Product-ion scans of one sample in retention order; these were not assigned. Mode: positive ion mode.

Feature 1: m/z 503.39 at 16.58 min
m/z 161.07(5),174.98(6),176.96(86),219.28(3),221.09(36),223.25(9),239.12(9),265.18(40),267.27(8),283.20(9),309.28(33),327.26(14),353.24(34),371.31(15),397.25(14),399.18(2),415.41(57),441.17(10),459.40(100),485.34(26)

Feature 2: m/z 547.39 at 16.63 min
m/z 175.06(14),177.04(79),219.02(4),221.10(54),223.18(8),238.90(5),263.09(5),265.23(42),267.22(8),283.24(11),309.09(53),311.26(12),327.27(32),353.34(53),355.28(5),371.38(20),397.28(24),415.40(18),441.39(21),459.38(100),485.44(4),503.38(96)

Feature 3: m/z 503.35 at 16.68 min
m/z 160.95(5),175.05(18),177.01(100),195.13(2),219.06(7),221.13(71),223.11(16),239.05(11),265.13(56),267.15(7),283.30(25),309.20(47),311.12(3),327.29(32),353.20(38),371.28(22),397.27(32),415.31(93),441.44(11),459.39(80),484.83(2),485.46(20)

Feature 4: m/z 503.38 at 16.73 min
m/z 161.04(4),175.07(13),177.03(100),195.19(3),219.02(7),221.10(56),223.10(7),239.23(6),265.19(41),267.26(7),283.21(26),289.36(4),307.06(2),309.22(52),311.19(4),327.25(15),353.23(34),371.29(29),397.35(24),415.45(85),459.37(95),485.42(9)

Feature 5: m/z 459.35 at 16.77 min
m/z 132.97(65),139.12(2),161.02(3),175.10(8),176.96(100),179.08(3),194.87(5),219.16(6),221.13(62),223.37(6),239.23(14),265.17(58),283.21(6),309.16(31),327.28(22),353.31(35),371.34(76),397.32(14),415.27(89),441.33(19)

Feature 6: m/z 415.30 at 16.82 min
m/z 131.04(3),132.99(100),174.96(6),177.06(86),219.09(3),221.09(47),223.06(4),239.12(8),265.17(30),267.12(3),283.24(13),309.19(33),327.32(57),353.37(11),371.33(52),397.27(15)

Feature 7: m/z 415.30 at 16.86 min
m/z 132.92(100),175.05(5),177.06(86),178.97(2),219.14(3),221.14(46),223.17(6),239.05(7),265.07(27),283.29(9),309.25(31),327.26(59),353.25(8),371.35(55),397.27(15)

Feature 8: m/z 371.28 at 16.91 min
m/z 130.86(2),133.01(100),175.06(4),176.96(91),179.11(2),195.09(4),219.03(2),221.07(32),239.09(8),265.18(30),283.22(48),309.14(12),327.31(43),353.35(14)

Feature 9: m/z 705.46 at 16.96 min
m/z 247.29(19),255.11(10),273.28(10),279.16(14),291.27(100),299.27(31),305.13(13),309.19(17),317.36(11),323.18(15),335.27(31),343.26(10),353.17(9),397.26(8),423.52(7),441.49(10),485.38(10),491.40(10),573.61(12),579.48(17),617.43(23),661.57(41)

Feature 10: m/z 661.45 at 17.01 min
m/z 221.17(8),235.20(12),247.11(13),255.11(8),265.02(20),279.29(8),289.28(9),291.27(100),299.22(9),309.15(13),317.23(9),323.24(10),335.31(32),343.25(6),353.20(10),361.39(10),447.30(7),485.44(7),529.51(9),535.44(19),573.46(18),617.65(11)

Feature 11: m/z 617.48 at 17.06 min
m/z 191.07(5),221.12(10),235.11(8),247.26(24),255.27(6),261.13(7),265.17(7),279.17(12),291.23(100),299.23(13),305.32(8),309.17(8),317.34(12),323.21(6),335.33(47),353.25(6),359.14(6),403.36(12),485.29(10),491.40(45),529.52(26),573.49(24)

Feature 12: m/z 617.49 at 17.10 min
m/z 177.05(6),191.04(7),217.17(7),221.06(11),235.19(13),247.22(31),255.19(10),265.05(9),279.11(9),291.24(100),299.23(18),305.19(7),309.15(9),317.26(14),335.26(61),353.32(8),359.37(8),403.38(10),485.51(8),491.43(56),529.55(30),573.44(26)

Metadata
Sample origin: Celastrus orbiculatus
Instrument: Thermo LTQ
Study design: Fractions and isolated compounds from Celastrus orbiculatus were analysed by mass spectrometry, focusing on dihydroagarofuran sesquiterpenoids. No comparison between experimental groups is defined.
Project: 20200424 Celastrace orbiculatus CBNU
